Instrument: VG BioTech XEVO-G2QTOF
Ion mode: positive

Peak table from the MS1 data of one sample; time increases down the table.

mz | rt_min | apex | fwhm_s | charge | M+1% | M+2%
163.133 | 3.94 | 7.4e2 | 2 | - | - | -
947.298 | 3.95 | 5.2e2 | 1 | - | - | -
916.268 | 3.95 | 3.7e2 | 1 | - | - | -
916.251 | 3.95 | 4.7e2 | 1 | - | - | -
947.277 | 3.95 | 5.8e2 | 2 | 1 | 54 | -
191.145 | 3.95 | 3.3e2 | 2 | - | - | -
128.951 | 3.95 | 5.8e2 | 9 | - | - | -
917.257 | 3.95 | 4.6e2 | 1 | - | - | -
363.144 | 3.96 | 4.0e2 | 1 | - | - | -
370.243 | 3.96 | 3.0e2 | 1 | - | - | -
627.181 | 3.96 | 7.8e2 | 1 | - | - | -
169.974 | 3.96 | 4.4e2 | 1 | - | - | -
314.139 | 3.96 | 7.4e2 | 1 | - | - | -
182.985 | 3.96 | 3.4e2 | 3 | - | - | -
191.142 | 3.97 | 4.1e2 | 3 | - | - | -
169.977 | 3.97 | 5.3e2 | 3 | - | - | -
465.106 | 3.98 | 4.0e2 | 2 | - | - | -
155.107 | 3.98 | 3.6e2 | 2 | - | - | -
947.287 | 3.98 | 5.1e2 | 2 | - | - | -
171.989 | 3.99 | 3.4e2 | 1 | - | - | -
947.275 | 3.99 | 4.6e2 | 1 | - | - | -
916.240 | 3.99 | 3.4e2 | 2 | - | - | -
916.256 | 4.00 | 3.5e2 | 1 | - | - | -
171.997 | 4.00 | 3.5e2 | 0 | - | - | -
155.105 | 4.00 | 3.3e2 | 2 | - | - | -
111.020 | 4.01 | 7.8e2 | 9 | - | - | -
158.003 | 4.01 | 5.3e2 | 5 | - | - | -
157.087 | 4.01 | 4.9e2 | 1 | - | - | -
219.102 | 4.02 | 3.8e2 | 1 | - | - | -
169.981 | 4.03 | 4.8e2 | 1 | - | - | -
186.956 | 4.03 | 5.5e2 | 6 | - | - | -
611.157 | 4.03 | 3.7e2 | 3 | - | - | -
147.043 | 4.03 | 3.6e2 | 3 | - | - | -
169.974 | 4.04 | 4.8e2 | 1 | - | - | -
169.977 | 4.04 | 5.7e2 | 2 | - | - | -
449.100 | 4.04 | 4.0e2 | 1 | - | - | -
112.018 | 4.05 | 3.2e2 | 3 | - | - | -
917.399 | 4.05 | 4.0e2 | 1 | - | - | -
947.274 | 4.06 | 4.1e2 | 1 | - | - | -
733.521 | 4.06 | 5.3e2 | 3 | - | - | -
171.993 | 4.06 | 3.3e2 | 2 | - | - | -
917.153 | 4.07 | 5.5e2 | 3 | - | - | -
503.058 | 4.07 | 5.9e2 | 2 | - | - | -
917.656 | 4.07 | 3.4e2 | 2 | - | - | -
734.127 | 4.07 | 7.6e2 | 2 | - | - | -
302.043 | 4.08 | 6.0e2 | 1 | - | - | -
916.907 | 4.08 | 5.2e2 | 4 | 2 | 79 | -
733.737 | 4.08 | 3.2e2 | 2 | - | - | -
916.921 | 4.09 | 3.1e2 | 2 | - | - | -
289.071 | 4.09 | 4.6e2 | 2 | - | - | -
733.530 | 4.09 | 4.1e2 | 0 | - | - | -
898.229 | 4.10 | 6.8e2 | 1 | - | - | -
734.130 | 4.10 | 3.8e2 | 2 | - | - | -
289.065 | 4.10 | 3.3e2 | 2 | - | - | -
141.959 | 4.10 | 3.3e2 | 2 | - | - | -
899.209 | 4.10 | 5.4e2 | 1 | - | - | -
899.223 | 4.11 | 7.8e2 | 1 | - | - | -
191.142 | 4.11 | 3.4e2 | 1 | - | - | -
950.121 | 4.11 | 5.0e2 | 3 | 1 | 61 | -
169.973 | 4.12 | 3.7e2 | 1 | - | - | -
481.100 | 4.12 | 4.1e2 | 2 | - | - | -
89.505 | 4.12 | 3.6e2 | 1 | - | - | -
182.984 | 4.12 | 3.6e2 | 2 | - | - | -
141.957 | 4.12 | 3.6e2 | 1 | - | - | -
951.139 | 4.13 | 3.6e2 | 2 | - | - | -
452.127 | 4.13 | 5.3e2 | 1 | - | - | -
544.056 | 4.13 | 3.9e2 | 2 | - | - | -
951.124 | 4.14 | 3.4e2 | 1 | - | - | -
466.103 | 4.14 | 3.2e2 | 0 | - | - | -
625.149 | 4.14 | 3.0e2 | 0 | - | - | -
898.220 | 4.15 | 6.0e2 | 1 | - | - | -
274.146 | 4.15 | 5.9e2 | 2 | - | - | -
452.119 | 4.15 | 4.3e2 | 1 | - | - | -
169.973 | 4.16 | 3.4e2 | 1 | - | - | -
625.170 | 4.16 | 4.0e2 | 2 | - | - | -
288.062 | 4.16 | 3.7e2 | 3 | - | - | -
465.093 | 4.16 | 4.4e2 | 2 | - | - | -
643.164 | 4.16 | 5.3e2 | 2 | - | - | -
465.107 | 4.16 | 4.8e2 | 2 | 1 | 27 | -
625.159 | 4.16 | 4.4e2 | 2 | - | - | -
112.016 | 4.19 | 4.6e2 | 2 | - | - | -
315.133 | 4.19 | 5.7e2 | 3 | - | - | -
836.272 | 4.20 | 3.7e2 | 1 | - | - | -
595.175 | 4.21 | 5.1e2 | 2 | - | - | -
451.115 | 4.21 | 6.9e2 | 2 | - | - | -
595.192 | 4.21 | 3.5e2 | 2 | - | - | -
186.956 | 4.22 | 5.7e2 | 7 | - | - | -
465.111 | 4.22 | 3.7e2 | 1 | - | - | -
154.990 | 4.22 | 3.2e2 | 6 | - | - | -
128.950 | 4.22 | 6.2e2 | 6 | - | - | -
169.977 | 4.22 | 4.8e2 | 8 | - | - | -
613.199 | 4.22 | 3.6e2 | 2 | 1 | 51 | -
581.202 | 4.22 | 5.8e2 | 3 | - | - | -
171.993 | 4.22 | 4.2e2 | 6 | - | - | -
552.114 | 4.23 | 5.4e2 | 1 | - | - | -
625.166 | 4.23 | 5.0e2 | 1 | - | - | -
835.258 | 4.23 | 4.4e2 | 1 | 1 | 47 | -
301.032 | 4.24 | 5.4e2 | 3 | - | - | -
625.183 | 4.24 | 3.8e2 | 1 | - | - | -
163.037 | 4.25 | 4.8e2 | 1 | - | - | -
705.247 | 4.25 | 3.1e2 | 1 | - | - | -
552.109 | 4.26 | 4.7e2 | 0 | - | - | -
287.052 | 4.26 | 3.3e2 | 1 | - | - | -
834.288 | 4.26 | 5.1e2 | 0 | - | - | -
303.047 | 4.27 | 3.6e2 | 1 | 1 | 33 | -
210.158 | 4.28 | 4.3e2 | 2 | - | - | -
371.203 | 4.28 | 4.1e2 | 2 | 1 | 27 | -
287.058 | 4.28 | 3.3e2 | 1 | - | - | -
483.206 | 4.29 | 4.6e2 | 1 | 1 | 39 | -
371.209 | 4.29 | 4.5e2 | 1 | - | - | -
551.085 | 4.29 | 3.1e2 | 1 | - | - | -
511.196 | 4.30 | 8.2e2 | 1 | - | - | -
530.204 | 4.30 | 6.0e2 | 1 | - | - | -
109.101 | 4.30 | 5.4e2 | 3 | - | - | -
237.146 | 4.30 | 4.1e2 | 1 | - | - | -
493.188 | 4.30 | 3.6e2 | 2 | - | - | -
763.140 | 4.30 | 3.6e2 | 1 | - | - | -
1173.377 | 4.30 | 3.2e2 | 1 | - | - | -
501.216 | 4.30 | 6.7e2 | 3 | - | - | -
611.180 | 4.30 | 7.6e2 | 2 | - | - | -
303.050 | 4.30 | 3.5e2 | 2 | - | - | -
763.159 | 4.30 | 3.1e2 | 1 | - | - | -
511.186 | 4.31 | 3.2e2 | 1 | - | - | -
547.218 | 4.31 | 4.6e2 | 1 | - | - | -
579.190 | 4.31 | 5.0e2 | 3 | - | - | -
629.172 | 4.31 | 7.8e2 | 1 | - | - | -
530.209 | 4.32 | 4.5e2 | 1 | - | - | -
493.180 | 4.32 | 3.2e2 | 1 | - | - | -
163.043 | 4.33 | 3.6e2 | 1 | - | - | -
171.993 | 4.34 | 4.1e2 | 2 | - | - | -
628.160 | 4.34 | 3.6e2 | 1 | - | - | -
113.963 | 4.35 | 3.1e2 | 1 | - | - | -
483.201 | 4.35 | 5.9e2 | 3 | - | - | -
628.182 | 4.36 | 3.7e2 | 1 | - | - | -
137.096 | 4.36 | 4.8e2 | 2 | - | - | -
563.200 | 4.37 | 3.2e2 | 1 | - | - | -
137.097 | 4.37 | 3.7e2 | 1 | - | - | -
163.041 | 4.37 | 3.6e2 | 2 | - | - | -
636.250 | 4.37 | 4.4e2 | 2 | - | - | -
163.038 | 4.38 | 4.7e2 | 2 | - | - | -
609.175 | 4.38 | 3.4e2 | 1 | - | - | -
563.193 | 4.38 | 3.5e2 | 3 | - | - | -
169.977 | 4.38 | 5.6e2 | 12 | - | - | -
192.146 | 4.38 | 3.2e2 | 3 | - | - | -
317.153 | 4.39 | 3.2e2 | 1 | - | - | -
582.216 | 4.39 | 3.6e2 | 2 | - | - | -
287.051 | 4.39 | 5.6e2 | 1 | - | - | -
141.960 | 4.40 | 3.0e2 | 1 | - | - | -
236.144 | 4.40 | 3.0e2 | 2 | - | - | -
186.956 | 4.41 | 5.2e2 | 2 | - | - | -
317.068 | 4.41 | 4.9e2 | 1 | - | - | -
158.002 | 4.41 | 7.1e2 | 1 | - | - | -
171.995 | 4.41 | 3.4e2 | 1 | - | - | -
154.990 | 4.41 | 4.1e2 | 6 | - | - | -
141.089 | 4.42 | 4.8e2 | 1 | - | - | -
479.117 | 4.42 | 7.3e2 | 1 | 1 | 18 | -
579.190 | 4.42 | 8.1e2 | 2 | - | - | -
130.967 | 4.42 | 7.9e2 | 1 | - | - | -
835.293 | 4.43 | 3.2e2 | 1 | - | - | -
141.092 | 4.43 | 4.8e2 | 1 | - | - | -
651.206 | 4.43 | 4.0e2 | 1 | - | - | -
169.980 | 4.44 | 3.3e2 | 1 | - | - | -
609.172 | 4.44 | 7.8e2 | 2 | - | - | -
651.218 | 4.44 | 3.5e2 | 1 | - | - | -
836.285 | 4.44 | 3.5e2 | 1 | - | - | -
836.281 | 4.46 | 4.8e2 | 3 | - | - | -
565.214 | 4.46 | 4.0e2 | 1 | - | - | -
171.993 | 4.47 | 3.6e2 | 8 | - | - | -
604.260 | 4.47 | 7.7e2 | 3 | - | - | -
836.267 | 4.47 | 3.7e2 | 1 | - | - | -
182.985 | 4.47 | 3.0e2 | 3 | - | - | -
565.205 | 4.47 | 4.3e2 | 3 | - | - | -
610.171 | 4.47 | 3.9e2 | 1 | - | - | -
606.273 | 4.47 | 3.3e2 | 1 | - | - | -
449.102 | 4.48 | 6.5e2 | 1 | - | - | -
163.040 | 4.48 | 4.0e2 | 2 | - | - | -
565.213 | 4.48 | 4.0e2 | 2 | - | - | -
186.955 | 4.49 | 4.7e2 | 1 | - | - | -
149.039 | 4.49 | 3.1e2 | 1 | - | - | -
609.151 | 4.49 | 3.2e2 | 1 | - | - | -
149.047 | 4.50 | 4.2e2 | 1 | - | - | -
163.037 | 4.50 | 3.7e2 | 2 | - | - | -
113.964 | 4.50 | 3.1e2 | 1 | - | - | -
835.254 | 4.50 | 3.4e2 | 1 | - | - | -
158.002 | 4.51 | 5.0e2 | 2 | - | - | -
449.110 | 4.51 | 7.3e2 | 4 | - | - | -
594.316 | 4.51 | 4.6e2 | 2 | - | - | -
631.206 | 4.52 | 7.6e2 | 1 | - | - | -
416.262 | 4.52 | 4.8e2 | 1 | - | - | -
163.039 | 4.52 | 3.8e2 | 0 | - | - | -
650.224 | 4.53 | 6.2e2 | 1 | - | - | -
594.309 | 4.53 | 4.3e2 | 1 | - | - | -
434.119 | 4.53 | 7.6e2 | 0 | - | - | -
409.165 | 4.53 | 7.2e2 | 2 | - | - | -
210.157 | 4.53 | 4.0e2 | 2 | - | - | -
141.958 | 4.53 | 3.1e2 | 1 | - | - | -
650.208 | 4.54 | 5.9e2 | 1 | 1 | 34 | -
371.205 | 4.54 | 4.6e2 | 2 | - | - | -
636.240 | 4.54 | 6.5e2 | 1 | 1 | 45 | 21
630.186 | 4.54 | 3.2e2 | 1 | - | - | -
